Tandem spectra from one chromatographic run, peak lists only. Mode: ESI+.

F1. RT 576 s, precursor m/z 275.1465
strong (>30%): 102.0902 93.0682 124.1185 112.9917 173.0418
medium (5-30%): 171.0060 143.0919 123.1142 155.0394 185.1113 83.0831 227.1403 130.0479 85.0635 171.0296 202.1782 200.8824 190.9156 187.1758 84.0776 99.0431 143.1158 187.1321 124.1481
weak (<5%): 256.1997 249.1324 124.1675 200.9839

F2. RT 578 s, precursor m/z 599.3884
strong (>30%): 599.3884
medium (5-30%): 184.1694 216.1232 298.1993 385.2676
weak (<5%): 123.1155 499.3005 166.1577 302.1902 84.0790 124.1198 564.6752 299.1995 467.3405 571.4262 202.1061 185.1722 497.8659 543.2940 242.1374 386.2736 167.1607 217.1235 128.1048 227.1436 303.2013 400.1220 345.2365

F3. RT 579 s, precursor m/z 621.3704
strong (>30%): 621.3716 184.1676
medium (5-30%): 298.1996 592.8043 538.7188 468.3492 242.1330 124.0386 538.7921
weak (<5%): 469.2531 358.9341 184.2352 489.3201 532.9271 611.7535 610.8917 474.4198 578.7950 396.8561 603.8696 299.1980 192.8487 446.0656 610.7846 589.4933 84.0807 323.1940 453.3108

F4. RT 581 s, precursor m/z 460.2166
strong (>30%): 202.1065 460.2178 123.1169 260.1109
medium (5-30%): 151.8902 342.1920 203.1066 84.0788 285.1756 96.0886 210.9023 271.1650 262.1229 217.1300 185.1341 203.0534 243.1285 215.1406 261.1184 302.1919 82.9443 374.0833 228.1227 84.0462 307.2022 303.0009
weak (<5%): 202.8747 148.0609

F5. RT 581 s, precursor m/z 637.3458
strong (>30%): 637.3441 184.1681
medium (5-30%): 561.8173 561.3723 496.4467 84.0794 499.7882 126.9865
weak (<5%): 609.3533 573.7924 458.9558 571.8526 606.3464 468.4203 222.1937 585.7886 561.8821 469.9689 500.8350 561.4340 340.2650 298.8483 451.7308 373.8008 84.1021 557.8124 523.4855 593.3300

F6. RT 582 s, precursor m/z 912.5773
strong (>30%): 912.5762
medium (5-30%): 814.6786 761.9835 904.3226 467.3432 898.8596 779.7756 828.7523 851.2124 687.8552 869.8549 843.3108 864.3355 811.5969 896.5698
weak (<5%): 549.3326 574.7677 849.5350 883.4926 762.0384 828.9546 869.4438 471.8443 113.9528 74.9030 890.9538 118.9587 607.4997

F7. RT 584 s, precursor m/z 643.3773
strong (>30%): 643.3776
medium (5-30%): 534.9020 576.8846 436.7045 595.8843
weak (<5%): 375.7651 509.8189 627.3748 585.3685 184.1657 150.0237 483.2491 260.1084 609.3399 153.0453 474.1005 406.2950 460.2177 588.9762 354.9169 531.7726 585.4008 534.9643

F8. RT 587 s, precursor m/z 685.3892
strong (>30%): 685.3864
medium (5-30%): 202.1066 590.1777 284.1846 70.0649 505.9423 339.2020 485.2864 486.2808 639.7507
weak (<5%): 206.1522 203.1089 367.8708 402.2061 669.8444 414.8760 573.3897 410.1223 297.9741 586.7388 564.2980 551.8419 114.9484 640.8231 62.9313 682.3781 473.2327 202.1665

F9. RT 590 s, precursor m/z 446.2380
strong (>30%): 446.2349 123.1144 202.1072 102.0907 346.1460 124.1182 84.0818 104.0963 375.7708 306.1119
medium (5-30%): 234.1709 81.0678 70.0631 206.0457 143.0915 145.0506 185.1731 209.1257 283.1417 384.1305 415.0161 385.2627 399.7431 329.2117 301.0237 272.8410 103.0251 316.3335

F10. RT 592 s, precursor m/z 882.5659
strong (>30%): 882.5641
medium (5-30%): 184.1667 805.9639 849.7192
weak (<5%): 827.9122 749.9800 842.0606 868.2234 850.0500 877.1788 226.9507 868.7084 385.2654 382.1733 553.2913 880.8712 298.1959 838.5891 866.8317 828.7554 777.5735 285.1882 760.3561 499.8010 819.5860 209.0894 627.3853 874.9584

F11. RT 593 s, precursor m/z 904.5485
strong (>30%): 904.5477
medium (5-30%): 184.1662 875.6843 861.6749 839.6050 882.1849 898.3441 884.1782 428.0398 846.5629 872.8539 827.7504 881.7684 863.6989 884.0120 216.1196
weak (<5%): 838.6235 870.8419 875.5395 249.1052 860.8372 900.5338 136.0596 267.9761 863.0547 712.5643 858.8381 361.7040

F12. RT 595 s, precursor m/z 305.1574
strong (>30%): 305.1565
medium (5-30%): 102.0905 145.0494 145.0669 127.0626 101.0589 143.0940 106.0720 245.1466 203.0579 250.1006 102.0274 101.0226 74.9281
weak (<5%): 126.0524 81.0678 288.1566 105.0725 85.0631 246.1328 302.1932 189.0226 145.0921 128.0573 247.1396 122.1405 101.0921 194.1886

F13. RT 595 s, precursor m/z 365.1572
strong (>30%): 365.1537 202.1068
medium (5-30%): 233.0645 189.0404 292.1471 349.1764 203.0508 324.2160 241.0430 145.0177 86.0579 321.1184 358.6875 143.0903 259.0810 266.1811 237.8945 191.0442 233.1180 333.0914 304.1772 209.1616 269.1579 123.1145 307.8318 348.2328 138.1515
weak (<5%): 349.7057

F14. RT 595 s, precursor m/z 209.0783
strong (>30%): 152.0689 84.9590 137.8843 152.9759 116.0715 149.9041 138.9594 85.0858
medium (5-30%): 81.0686 145.0496 116.0936
weak (<5%): 153.0195 152.1306 85.0113 137.9513

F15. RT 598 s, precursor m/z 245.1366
strong (>30%): 245.1348 88.0742 148.0618 202.1053 106.0875 91.9907 86.0980
medium (5-30%): 171.8639 128.0685 184.8867 81.0676 120.0431 188.9060 103.0157 70.0635 232.8064 198.0488 146.0534 162.8895 182.8152
weak (<5%): 202.1412 181.1084 92.0210 169.1762 115.0558 171.9174 120.0693 106.1282

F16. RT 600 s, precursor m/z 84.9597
strong (>30%): 84.9576 81.9362
medium (5-30%): 63.1966 66.3180

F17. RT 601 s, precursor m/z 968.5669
strong (>30%): 968.5602
medium (5-30%): 445.2523 942.2047 903.2751 894.2939 245.1420 778.2274 461.0701 578.3264
weak (<5%): 926.0604 230.0802 850.5445 139.9115 768.4548 711.9134 236.2211 806.7634 140.0948 284.2202 579.3475 245.7332 682.6641 322.3082 170.0915 964.1431 842.4326 217.7718 903.3363

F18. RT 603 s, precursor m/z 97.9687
strong (>30%): 70.0647 72.9357
medium (5-30%): 92.8912
weak (<5%): 70.0989 68.9039 72.9736

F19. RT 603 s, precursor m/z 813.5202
strong (>30%): 813.5222
medium (5-30%): 668.4429 705.1149 127.1232 453.3106 750.5206 674.9257 728.3453 583.3766 366.1280 184.1656 414.7070 730.6572 734.4726 168.1368 406.0078 212.0394 786.4789 752.5040
weak (<5%): 780.6468 764.7628 797.8782 322.8644 650.4388 780.6704 752.1773 753.8683 90.9777

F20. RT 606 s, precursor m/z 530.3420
strong (>30%): 302.1926 125.1213 453.3372 467.3392 169.0598 170.1529 216.1183 468.3448 455.9341 423.3183
medium (5-30%): 514.9977 311.1249 463.2085 298.0882 398.8938 455.3367 439.3168 170.9430 308.1700 502.4324 525.8058 497.1281 141.8934 423.6930 457.3942 491.0482 418.7031 206.1937

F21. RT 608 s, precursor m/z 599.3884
strong (>30%): 599.3865
medium (5-30%): 102.0903 420.8828 503.9942 396.1816 216.1239 534.0232
weak (<5%): 311.1271 533.1435 303.1960 548.8378 531.9016 128.1051 122.0042 555.5243 162.0711 517.3519 217.2498 329.0550 523.7180 501.1240 587.3669 298.1990 584.8622 417.4619 497.8583 496.7023 523.7474

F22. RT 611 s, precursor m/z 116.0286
strong (>30%): 72.9379 70.0644 68.9649 74.9998 74.9302 62.9267
medium (5-30%): 68.9824
weak (<5%): 68.9935

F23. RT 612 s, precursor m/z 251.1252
strong (>30%): 177.1140 79.0520 202.1070 145.0493
medium (5-30%): 184.9264 145.0747 84.9571 85.0534
weak (<5%): 177.1840 101.9192 202.1764 79.0916 210.0377

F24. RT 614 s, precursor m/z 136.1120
strong (>30%): 136.1096 118.9185 80.0603 66.0330 80.0477 62.9811 100.9924
medium (5-30%): 93.0563 77.0367 117.9945 104.0057 81.9359 96.9345 93.0422 93.0796
weak (<5%): 63.0031 128.1139 66.0609 81.9538 80.1030 101.0247 66.0746

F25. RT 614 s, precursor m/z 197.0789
strong (>30%): 96.9607 139.9711
medium (5-30%): 113.9627 140.9089 100.1086 72.9351 121.0371 136.9837 126.0934 99.0792 83.9748 156.8873 179.9445 182.2023
weak (<5%): 141.1667 88.1190 121.0702 88.1054 97.0358 87.9590 140.0320 114.0021 140.9876

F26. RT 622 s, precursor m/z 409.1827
strong (>30%): 409.1855 145.0497 116.0688
medium (5-30%): 338.3963 144.0683 101.0197 156.9316 102.0908 240.1235 233.0707 246.1267 346.1435 218.8515 202.1047 365.1492 284.1833 324.2164 373.7907 259.0760 146.0010
weak (<5%): 230.9099 145.0859 303.2730 303.8321 337.3513 114.0881 156.9559 349.1725

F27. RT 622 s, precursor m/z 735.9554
strong (>30%): 735.9558
medium (5-30%): 695.7518 298.2002 368.1578 700.7471 585.8531 638.7984 327.2252 166.1570 588.8503
weak (<5%): 680.3486 601.7477 731.6922 186.0339 674.1463 594.7416 579.2816 184.1653 698.8298 308.2921 393.4732 701.2142 651.7793 335.7878 698.8578 639.7206 484.9797

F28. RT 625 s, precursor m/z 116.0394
strong (>30%): 82.0128 60.9851 72.9354
medium (5-30%): 96.9931 82.0485
weak (<5%): 61.0236 105.0470

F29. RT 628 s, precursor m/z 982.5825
strong (>30%): 982.5845
medium (5-30%): 137.0554 967.3314 971.2119 917.0836 298.2044 718.1224 217.1244
weak (<5%): 284.2973 904.4421 872.8347 701.0486 863.0040 216.9160 910.7633 284.1882 950.1556 980.4612 83.0097 615.6830 783.4855 424.0870 977.7549 937.4996 947.1957 345.3732 899.6764 137.1014

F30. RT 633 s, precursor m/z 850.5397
strong (>30%): 850.5384
medium (5-30%): 581.4103 768.4539 805.3919
weak (<5%): 286.8416 789.4266 827.8306 357.0839 285.1837 650.4410 82.9437 791.8118 777.8082 614.8795 761.0132 816.8974 766.3270 293.9541 364.8566 594.0018 529.9116 804.3031 313.0940 333.4082 783.9373 498.1991 284.1898 689.0338

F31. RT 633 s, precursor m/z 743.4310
strong (>30%): 743.4296
medium (5-30%): 216.1230 500.2986 90.9771 329.2118 581.3757 411.0022 679.8699 610.8002 624.3296 332.1161 523.1431 624.4489 724.8428 691.3140
weak (<5%): 246.1335 123.1154 289.8748 311.1976 298.1983 581.6374 680.8367 487.1251 619.3648 665.1827 633.9446 711.3937 189.0462

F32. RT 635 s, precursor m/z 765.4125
strong (>30%): 765.4094
medium (5-30%): 298.2021 328.2093 726.4922 581.3730 129.9840 536.7992 523.9637 565.0043 559.4435 609.0189 181.0978 84.0792
weak (<5%): 568.7607 707.1042 329.2162 749.8766 586.1858 749.7357 747.8346 216.1168 762.1743 623.0501 566.5641 425.8227 747.1508 416.2542 654.5823

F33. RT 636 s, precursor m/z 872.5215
strong (>30%): 872.5206
medium (5-30%): 827.9077 736.2265 840.9760 822.9197 760.3044 789.7544
weak (<5%): 839.0986 695.4766 797.8116 842.3627 745.9774 571.0289 161.8248 178.0641 812.2185 589.3439 836.7758 316.0386 837.5762 737.6068 857.1219 805.2466 815.9940 675.9873 819.9938 627.9319 839.7079

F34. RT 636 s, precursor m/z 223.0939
strong (>30%): 141.9343 179.1139 153.9090 135.9913 137.8837 142.9347 141.0197 94.0227 155.9039 95.0836 97.9914 96.9374
medium (5-30%): 122.0997 137.9631 135.0225 149.1028 152.1941 124.9869 151.9205 141.0992 133.8765 130.8891 136.0253 110.1356 141.9845 155.9293 142.9733 136.0375

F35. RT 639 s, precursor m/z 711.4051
strong (>30%): 711.4070
medium (5-30%): 140.1444 341.2420 648.4124 666.9328 226.9514 652.9290 168.1356 642.9724 643.6896 562.3015 695.9748 628.6583 441.8309 621.0037 379.0668 630.0923 448.2318 707.5914 300.9364
weak (<5%): 380.0759 113.1277 84.0776 708.6390 629.3264 461.7957 84.0847 100.1316

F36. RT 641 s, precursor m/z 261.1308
strong (>30%): 261.1287
medium (5-30%): 202.1055 84.0794 101.0481 101.0777 123.1165 187.0312 84.9606 130.8889 79.0508
weak (<5%): 156.1046 139.8539 156.1905 156.9268 202.1455 101.1035 202.1665 187.0988 78.8889

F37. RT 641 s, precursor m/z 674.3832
strong (>30%): 674.3814 615.6836 487.9760 374.1997
medium (5-30%): 110.0972 416.2280 84.0791 183.1587 599.5349 659.4434 637.7973 184.1706 539.0178 553.9240 509.3442 578.7136 632.8496 180.1752 627.3574 299.0757 355.1821 598.3689 585.1235 529.3005 496.2479 565.3390 327.7314 311.1924

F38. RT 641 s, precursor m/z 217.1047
strong (>30%): 199.9299 101.0598 111.0775 199.0832 140.9527 203.1420 99.0418 158.1534 217.1028 172.0388 184.0953
medium (5-30%): 200.9811 198.2041 136.9305 106.9713 199.1259 111.1093 199.9884 140.9813 191.1797
weak (<5%): 199.1451 111.1353 101.1130 172.0639 136.9486

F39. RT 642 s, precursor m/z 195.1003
strong (>30%): 136.9305 79.0532 138.9633 114.9708
medium (5-30%): 178.0965 79.0706 115.8675
weak (<5%): 179.1102 136.9826 139.0322 115.0115 79.1030

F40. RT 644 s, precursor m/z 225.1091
strong (>30%): 113.0559 145.0179 145.0454 81.0673 100.9915 210.1266 145.9136
medium (5-30%): 195.0983 197.0356 141.9975 203.1101 152.0014 170.0371 113.0870 137.0335 165.9978 145.0938
weak (<5%): 113.1018

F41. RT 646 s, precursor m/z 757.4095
strong (>30%): 757.4086
medium (5-30%): 676.6471 216.1272 468.7488 260.1474 416.2216
weak (<5%): 689.6118 642.0580 658.7266 755.0388 754.0376 387.9990 690.8056 693.6755 608.7179 641.4993 694.7248 570.3889 634.7853 203.0516 722.5502 641.6755 419.1451 467.3574 420.2056 641.2966

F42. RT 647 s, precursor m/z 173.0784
strong (>30%): 100.9297 112.0471 151.8624 160.1092 96.9589 92.8991 85.0645 131.0873
medium (5-30%): 173.0748 100.0400 70.0631 92.9451
weak (<5%): 160.1642 112.0878 90.9002 91.0993 131.1139 98.0633 96.9848 151.9297 100.0831 97.0168 101.0076

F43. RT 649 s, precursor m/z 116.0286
strong (>30%): 70.0640 60.9863 75.0237 73.0004
medium (5-30%): 74.9997 75.1052 88.0266 70.0852
weak (<5%): 70.0993

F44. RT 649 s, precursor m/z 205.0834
strong (>30%): 128.9466 131.9269 106.0851 84.9608 189.0561 107.9930
medium (5-30%): 111.0819 72.9352 105.8804 108.0827 132.9390 85.0036 128.9935 183.9617 106.1327
weak (<5%): 144.9812

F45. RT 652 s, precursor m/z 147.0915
strong (>30%): 64.9273 147.0894 105.9533 92.9659
medium (5-30%): 106.0639 77.0383 65.0401 92.9001 108.9255 66.9593 64.9540 130.9837
weak (<5%): 64.9660 130.9250 77.0594 130.9369 108.9794 92.9449 105.9985 64.9846 93.0220

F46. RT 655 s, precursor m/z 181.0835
strong (>30%): 97.9682 95.0476 137.0027 81.0718 80.9636 94.9615 110.1042 122.9485 95.0843
medium (5-30%): 108.0565 136.0776 72.9355 130.1701 97.9927 153.1315 96.9697
weak (<5%): 122.9728 80.9867 137.0497 81.1117 95.1243 98.0097 110.1466 137.0708

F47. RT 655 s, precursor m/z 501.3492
strong (>30%): 501.3506 425.3388 102.0902 366.1281 184.1424 86.0878 383.7484 438.9854 380.7859 144.0647 334.7276 290.1565 460.9586 136.0768 398.9869 246.1348 168.1355 471.3018 202.1034 360.1662
medium (5-30%): 434.9289 304.9657 399.2173 472.2558 434.7879 302.1936 380.1172 305.1468

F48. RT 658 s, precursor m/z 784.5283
strong (>30%): 784.5289
medium (5-30%): 96.9187 567.7867 216.9205 717.7089 762.1444 268.1486 732.7430 769.6645 720.7442 768.9904 746.7884 767.9302 166.1492 523.0256 668.4944 668.5664 728.0914 666.8126
weak (<5%): 467.3434 767.3634 769.0556 748.6339 700.0175 192.9984 729.8012 768.8145 459.3221

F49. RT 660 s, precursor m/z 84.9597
strong (>30%): 60.9309
medium (5-30%): 84.9582
weak (<5%): 60.9613

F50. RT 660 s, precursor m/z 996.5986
strong (>30%): 996.5959
medium (5-30%): 285.1714 962.1132 95.0845 931.0466 964.0527 843.4180 125.9387
weak (<5%): 864.5437 957.7733 896.7200 892.6910 926.0862 961.6018 965.8525 958.3471 582.3959 396.9658 335.9308 958.3017 941.1747 945.3876 581.9379 298.2031 924.8752 937.3170 882.7166 931.7892

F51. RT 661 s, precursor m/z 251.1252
strong (>30%): 251.1234 121.0996 95.0844 165.0127 138.0464 168.0345
medium (5-30%): 102.0921 230.8329 95.1290 182.9533 121.1446 165.0510
weak (<5%): 83.0884

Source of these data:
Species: Homo sapiens
MS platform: 6540 Q-TOF LC/MS
Preparation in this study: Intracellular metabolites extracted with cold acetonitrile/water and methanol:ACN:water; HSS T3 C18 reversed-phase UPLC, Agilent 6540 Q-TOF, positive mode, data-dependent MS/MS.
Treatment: IL-12/IL-18 plus anti-CD3/CD28
Material: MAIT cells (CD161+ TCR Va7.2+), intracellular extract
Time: 16 h
Dataset: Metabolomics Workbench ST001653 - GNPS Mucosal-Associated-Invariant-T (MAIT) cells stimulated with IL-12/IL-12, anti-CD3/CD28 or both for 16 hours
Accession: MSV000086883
